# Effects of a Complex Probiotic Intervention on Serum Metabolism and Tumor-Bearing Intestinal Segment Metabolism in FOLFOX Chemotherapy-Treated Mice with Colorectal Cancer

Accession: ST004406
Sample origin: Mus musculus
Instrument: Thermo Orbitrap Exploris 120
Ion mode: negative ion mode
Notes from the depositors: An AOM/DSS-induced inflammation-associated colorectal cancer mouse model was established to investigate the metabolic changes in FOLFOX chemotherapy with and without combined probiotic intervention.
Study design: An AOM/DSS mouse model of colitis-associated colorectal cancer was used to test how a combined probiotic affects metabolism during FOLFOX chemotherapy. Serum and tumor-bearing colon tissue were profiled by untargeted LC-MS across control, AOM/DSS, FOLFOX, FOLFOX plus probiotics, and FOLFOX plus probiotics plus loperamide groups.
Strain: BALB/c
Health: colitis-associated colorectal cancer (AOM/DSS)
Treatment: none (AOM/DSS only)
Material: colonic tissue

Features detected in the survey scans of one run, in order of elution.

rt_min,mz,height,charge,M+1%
1.17,784.335,1.9e5,-,-
1.17,248.979,1.8e5,-,-
1.17,1033.015,1.8e5,-,-
1.17,497.657,1.8e5,-,-
1.17,785.666,1.7e5,-,-
1.17,944.676,1.7e5,3,204
1.17,464.985,1.7e5,-,-
1.17,835.008,1.6e5,3,166
1.17,1079.514,1.5e5,2,70
1.17,552.657,1.5e5,-,-
1.17,801.337,1.5e5,-,-
1.17,834.009,1.4e5,-,-
1.17,108.919,1.4e5,-,-
1.17,692.002,1.3e5,-,-
1.17,489.489,1.3e5,-,-
1.17,730.666,1.3e5,-,-
1.17,250.976,1.3e5,-,-
1.17,407.987,1.3e5,-,-
1.17,731.997,1.2e5,-,-
1.17,357.979,1.2e5,-,-
1.17,642.327,1.2e5,-,-
1.17,1055.342,1.1e5,-,-
1.17,765.336,1.1e5,-,-
1.17,246.981,1.1e5,-,-
1.17,928.338,1.1e5,-,-
1.17,767.332,1.1e5,-,-
1.17,781.673,1.0e5,-,-
1.17,604.995,1.0e5,-,-
1.17,604.329,1.0e5,-,-
1.17,624.659,9.8e4,-,-
1.17,1013.348,9.7e4,-,-
1.17,491.486,9.1e4,-,-
1.17,819.671,9.1e4,-,-
1.17,661.326,8.4e4,-,-
1.17,587.327,8.0e4,-,-
1.17,836.339,7.6e4,-,-
1.17,586.661,7.2e4,-,-
1.17,941.014,6.8e4,-,-
1.18,125.946,3.0e5,-,-
1.18,836.505,2.2e5,-,-
1.18,409.984,2.0e5,-,-
1.18,301.981,1.9e5,-,-
1.18,676.997,1.8e5,-,-
1.18,659.995,1.8e5,-,-
1.18,640.330,1.7e5,-,-
1.18,515.990,1.7e5,-,-
1.18,659.329,1.7e5,-,-
1.18,697.993,1.5e5,-,-
1.18,977.348,1.3e5,-,-
1.18,803.998,1.1e5,-,-
1.18,127.943,1.1e5,-,-
1.18,918.009,1.0e5,-,-
1.18,606.325,9.3e4,-,-
1.18,819.004,8.2e4,-,-
1.20,943.757,1.1e5,2,94
1.20,1050.516,9.3e4,-,-
1.22,1050.682,3.7e5,-,-
1.22,1031.683,1.2e5,-,-
1.23,1032.348,1.9e5,-,-
1.23,215.032,1.5e5,-,-
1.23,339.209,1.4e5,-,-
1.24,92.025,6.9e5,-,-
1.24,172.004,6.6e5,-,-
1.24,155.910,5.3e5,-,-
1.24,405.203,5.2e5,-,-
1.24,283.050,4.9e5,-,-
1.24,277.013,4.4e5,-,-
1.24,157.908,4.3e5,-,-
1.24,198.017,4.2e5,-,-
1.24,130.889,4.2e5,-,-
1.24,236.092,3.9e5,-,-
1.24,199.001,3.8e5,-,-
1.24,279.011,3.8e5,-,-
1.24,410.085,3.6e5,-,-
1.24,128.892,3.6e5,-,-
1.24,241.011,3.4e5,-,-
1.24,206.042,3.0e5,-,-
1.24,132.886,2.4e5,-,-
1.24,231.008,2.2e5,-,-
1.24,303.011,2.0e5,-,-
1.24,208.001,1.7e5,-,-
1.24,164.839,1.6e5,-,-
1.24,259.021,1.6e5,-,-
1.24,231.027,1.3e5,-,-
1.24,317.224,1.2e5,-,-
1.24,199.037,1.1e5,-,-
1.25,71.014,1.0e6,-,-
1.25,96.922,7.4e5,-,-
1.25,311.023,7.4e5,-,-
1.25,111.008,7.1e5,-,-
1.25,221.029,7.0e5,-,-
1.25,369.227,6.8e5,1,23
1.25,191.019,6.7e5,-,-
1.25,224.067,6.3e5,-,-
1.25,277.155,6.1e5,-,-
1.25,140.986,6.0e5,-,-
1.25,794.543,5.4e5,1,48
1.25,597.302,5.4e5,1,29
1.25,103.003,4.9e5,-,-
1.25,205.028,4.9e5,-,-
1.25,768.529,4.6e5,1,40
1.25,340.079,4.3e5,-,-
1.25,367.044,4.0e5,-,-
1.25,208.028,3.9e5,-,-
1.25,276.028,3.8e5,-,-
1.25,163.840,3.8e5,-,-
1.25,257.067,3.7e5,-,-
1.25,297.073,3.7e5,-,-
1.25,722.510,3.6e5,1,40
1.25,159.040,3.6e5,-,-
1.25,816.529,3.4e5,1,65
1.25,313.020,3.1e5,-,-
1.25,146.866,2.9e5,-,-
1.25,792.528,2.8e5,1,66
1.25,261.054,2.8e5,-,-
1.25,766.540,2.7e5,1,55
1.25,144.869,2.7e5,-,-
1.25,746.510,2.5e5,1,46
1.25,321.093,2.4e5,-,-
1.25,569.271,2.3e5,-,-
1.25,329.151,2.3e5,-,-
1.25,407.200,2.2e5,-,-
1.25,329.189,2.1e5,-,-
1.25,230.024,2.1e5,-,-
1.25,762.503,2.0e5,-,-
1.25,366.012,2.0e5,-,-
1.25,272.033,1.8e5,-,-
1.25,365.014,1.7e5,-,-
1.25,494.287,1.7e5,-,-
1.25,184.831,1.6e5,-,-
1.25,243.008,1.5e5,-,-
1.25,228.965,1.5e5,-,-
1.25,342.076,1.5e5,-,-
1.25,83.013,1.4e5,-,-
1.25,200.014,1.3e5,-,-
1.25,121.971,1.3e5,-,-
1.25,700.527,1.3e5,-,-
1.25,266.043,1.3e5,-,-
1.25,356.074,1.1e5,-,-
1.25,477.260,1.1e5,-,-
1.25,148.863,1.1e5,-,-
1.25,167.834,1.1e5,-,-
1.25,772.527,1.1e5,-,-
1.25,197.021,1.1e5,-,-
1.25,331.148,8.2e4,-,-
1.26,286.924,9.6e5,-,-
1.26,266.921,8.7e5,-,-
1.26,300.073,8.6e5,1,18
1.26,135.894,6.4e5,-,-
1.26,320.869,6.0e5,-,-
1.26,268.918,5.6e5,-,-
1.26,479.276,5.5e5,1,36
1.26,318.872,5.3e5,-,-
1.26,282.895,5.1e5,-,-
1.26,208.963,5.1e5,-,-
1.26,183.015,5.0e5,-,-
1.26,112.896,5.0e5,-,-
1.26,306.892,4.8e5,-,-
1.26,250.947,4.8e5,-,-
1.26,161.008,4.4e5,-,-
1.26,284.892,4.0e5,-,-
1.26,844.559,4.0e5,1,49
1.26,634.930,3.9e5,-,-
1.26,184.926,3.8e5,-,-
1.26,252.945,3.6e5,-,-
1.26,234.955,3.4e5,-,-
1.26,290.918,3.4e5,-,-
1.26,152.883,3.4e5,-,-
1.26,194.986,3.2e5,-,-
1.26,258.054,3.1e5,-,-
1.26,132.900,3.0e5,-,-
1.26,248.034,2.9e5,-,-
1.26,150.886,2.8e5,-,-
1.26,131.071,2.6e5,-,-
1.26,282.085,2.4e5,-,-
1.26,632.932,2.4e5,-,-
1.26,498.891,2.3e5,-,-
1.26,322.866,2.3e5,-,-
1.26,748.525,2.2e5,-,-
1.26,750.542,2.1e5,1,42
1.26,244.939,2.0e5,-,-
1.26,432.222,2.0e5,-,-
1.26,482.917,1.8e5,-,-
1.26,636.927,1.7e5,-,-
1.26,311.996,1.7e5,-,-
1.26,130.957,1.7e5,-,-
1.26,230.950,1.6e5,-,-
1.26,496.894,1.5e5,-,-
1.26,270.916,1.5e5,-,-
1.26,246.937,1.5e5,-,-
1.26,308.072,1.4e5,-,-
1.26,180.077,1.3e5,-,-
1.26,327.971,1.3e5,-,-
1.26,154.880,1.2e5,-,-
1.26,230.962,1.2e5,-,-
1.26,652.901,1.2e5,-,-
1.26,764.519,1.1e5,-,-
1.26,786.505,9.3e4,-,-
1.26,774.540,9.2e4,-,-
1.26,742.537,8.8e4,-,-
1.27,100.004,7.7e5,-,-
1.27,251.015,4.4e5,-,-
1.27,168.857,3.0e5,-,-
1.27,166.860,2.9e5,-,-
1.27,96.969,2.8e5,-,-
1.27,137.891,2.1e5,-,-
1.27,650.904,1.8e5,-,-
1.27,310.000,1.7e5,-,-
1.27,82.954,1.7e5,-,-
1.27,480.920,1.6e5,-,-
1.27,379.099,1.6e5,-,-
1.27,228.953,1.5e5,-,-
1.27,211.850,1.4e5,-,-
1.27,195.944,1.3e5,-,-
1.27,474.261,1.0e5,-,-
1.27,250.995,9.3e4,-,-
1.27,268.030,9.3e4,-,-
1.27,474.074,9.3e4,-,-
1.27,213.087,9.0e4,-,-
1.28,135.970,6.8e5,-,-
1.28,137.917,5.4e5,-,-
1.28,115.003,3.5e5,-,-
1.28,329.917,3.5e5,-,-
1.28,313.943,2.6e5,-,-
1.28,267.072,2.5e5,-,-
1.28,331.914,2.5e5,-,-
1.28,616.958,2.4e5,-,-
1.28,195.876,2.1e5,-,-
1.28,345.891,1.7e5,-,-
1.28,347.888,1.3e5,-,-
1.28,871.580,1.2e5,-,-
1.28,295.937,8.6e4,-,-
1.28,115.998,8.6e4,-,-
1.28,90.027,8.5e4,-,-
1.28,182.031,8.2e4,-,-
1.28,392.032,8.1e4,-,-
1.28,311.911,7.8e4,-,-
1.30,326.109,4.3e5,-,-
1.30,193.879,3.1e5,-,-
1.30,315.940,2.1e5,-,-
1.30,293.940,2.0e5,-,-
1.30,277.966,1.3e5,-,-
1.30,309.914,1.3e5,-,-
1.30,266.088,1.2e5,-,-
1.30,226.815,1.1e5,-,-
1.30,242.789,1.1e5,-,-
1.30,223.926,1.0e5,-,-
1.30,236.979,9.2e4,-,-
1.30,180.934,9.2e4,-,-
1.30,401.024,9.0e4,-,-
1.30,268.975,7.4e4,-,-
1.31,182.929,7.4e5,-,-
1.31,325.183,4.2e5,-,-
1.31,207.953,2.6e5,-,-
1.31,173.885,2.1e5,-,-
1.31,180.016,1.6e5,-,-
1.31,822.567,1.3e5,-,-
1.31,209.853,1.3e5,-,-
1.31,179.988,1.3e5,-,-
1.31,236.871,1.1e5,-,-
1.31,251.837,9.0e4,-,-
1.31,763.509,8.0e4,-,-
1.31,556.301,7.3e4,-,-
1.32,192.989,9.5e5,-,-
1.32,293.051,6.7e5,-,-
1.32,309.024,3.6e5,-,-
1.32,177.905,3.5e5,-,-
1.32,171.888,3.0e5,-,-
1.32,179.902,2.7e5,-,-
1.32,118.969,2.3e5,-,-
1.32,581.308,1.9e5,-,-
1.32,552.271,1.8e5,-,-
1.32,740.522,1.5e5,-,-
1.32,85.004,1.3e5,-,-
1.32,253.834,1.1e5,-,-
1.32,200.904,1.1e5,-,-
1.32,385.050,9.7e4,-,-
1.32,168.913,7.6e4,-,-
1.32,329.764,7.5e4,-,-
1.33,117.055,9.0e5,-,-
1.33,311.221,6.4e5,1,17
1.33,116.972,6.2e5,-,-
1.33,389.208,6.1e5,1,24
1.33,416.227,3.7e5,-,-
1.33,572.241,3.6e5,1,29
1.33,588.215,3.0e5,1,31
1.33,411.190,1.2e5,-,-
1.33,182.988,1.2e5,-,-
1.34,353.232,9.1e5,1,24
1.34,112.985,8.7e5,-,-
1.34,599.260,2.5e5,-,-
1.34,220.898,2.3e5,-,-
1.34,615.233,2.3e5,-,-
1.34,256.019,1.7e5,-,-
1.34,313.078,1.2e5,-,-
1.34,164.937,1.2e5,-,-
1.34,391.284,9.7e4,-,-
1.34,325.769,7.4e4,-,-
1.34,375.053,7.3e4,-,-
1.34,296.827,6.7e4,-,-
1.35,156.004,3.9e5,-,-
1.35,528.271,2.9e5,1,34
1.35,198.907,2.8e5,-,-
1.35,206.081,1.5e5,-,-
1.35,555.292,1.2e5,-,-
1.35,222.963,1.1e5,-,-
1.35,303.082,1.0e5,-,-
1.35,269.808,8.6e4,-,-
1.35,339.198,7.5e4,-,-
1.36,114.019,3.4e5,-,-
1.36,201.996,9.7e4,-,-
1.36,278.856,8.1e4,-,-
1.36,294.830,7.6e4,-,-
1.37,217.033,5.7e5,-,-
1.37,102.019,3.7e5,-,-
1.37,231.044,3.4e5,-,-
1.37,204.924,2.9e5,-,-
1.37,193.071,2.4e5,-,-
1.37,132.946,2.1e5,-,-
1.37,328.096,2.1e5,-,-
1.37,512.267,2.0e5,-,-
1.37,297.152,1.2e5,-,-
1.37,352.788,1.2e5,-,-
1.37,395.781,1.0e5,-,-
1.37,247.917,1.0e5,-,-
1.37,148.970,1.0e5,-,-
1.37,172.986,9.9e4,-,-
1.37,327.766,9.7e4,-,-
1.37,370.759,9.5e4,-,-
1.37,222.895,8.9e4,-,-
1.37,199.037,8.4e4,-,-
1.37,280.853,6.9e4,-,-
1.38,181.036,9.4e5,-,-
1.38,129.055,6.0e5,-,-
1.38,137.024,2.8e5,-,-
1.38,339.057,2.1e5,-,-
1.38,166.013,1.8e5,-,-
1.38,217.021,1.6e5,-,-
1.38,293.019,1.3e5,-,-
1.38,201.905,1.0e5,-,-
1.38,118.014,9.8e4,-,-
1.38,336.814,8.8e4,-,-
1.39,94.980,6.7e5,-,-
1.39,157.013,2.6e5,-,-
1.39,235.982,2.2e5,-,-
1.39,354.785,1.3e5,-,-
1.39,189.112,9.4e4,-,-
1.39,206.921,9.2e4,-,-
1.39,290.944,8.2e4,-,-
1.39,311.793,8.1e4,-,-
1.39,368.762,7.8e4,-,-
1.39,305.048,6.8e4,-,-
1.41,220.008,4.6e5,-,-
1.41,266.989,1.3e5,-,-
1.41,127.998,1.2e5,-,-
1.41,299.036,1.1e5,-,-
1.41,338.811,8.9e4,-,-
1.41,156.001,7.0e4,-,-
1.42,294.008,4.4e5,-,-
1.42,233.007,1.6e5,-,-
1.42,309.982,1.4e5,-,-
1.42,114.934,1.0e5,-,-
1.42,551.266,1.0e5,-,-
1.43,190.035,6.4e5,-,-
1.43,103.039,5.2e5,-,-
1.43,251.078,4.3e5,-,-
1.43,449.819,9.5e4,-,-
1.43,370.230,9.0e4,-,-
1.43,122.024,8.3e4,-,-
1.43,308.955,6.7e4,-,-
1.44,130.014,8.2e5,-,-
1.44,220.064,5.1e5,1,16
1.44,155.020,4.6e5,-,-
1.44,117.928,2.4e5,-,-
1.44,231.943,2.0e5,-,-
1.44,363.833,1.1e5,-,-
1.44,139.026,8.2e4,-,-
1.44,160.025,6.7e4,-,-
1.45,160.935,1.7e5,-,-
1.45,840.574,1.2e5,-,-
1.45,868.605,1.1e5,-,-
1.45,816.575,1.1e5,-,-
1.45,305.875,8.2e4,-,-
1.45,397.778,7.3e4,-,-
1.46,98.020,1.6e5,-,-
1.46,302.034,1.1e5,-,-
1.47,164.021,8.3e5,-,-
1.47,259.042,8.1e5,-,-
1.47,282.967,7.0e5,-,-
1.47,220.031,5.7e5,-,-
1.47,193.013,5.0e5,-,-
1.47,114.030,4.7e5,-,-
1.47,97.004,4.6e5,-,-
1.47,315.056,2.8e5,-,-
1.47,367.944,2.7e5,-,-
1.47,311.167,2.6e5,-,-
1.47,331.030,2.0e5,-,-
1.47,195.010,1.9e5,-,-
1.47,158.033,1.7e5,-,-
1.47,72.009,1.7e5,-,-
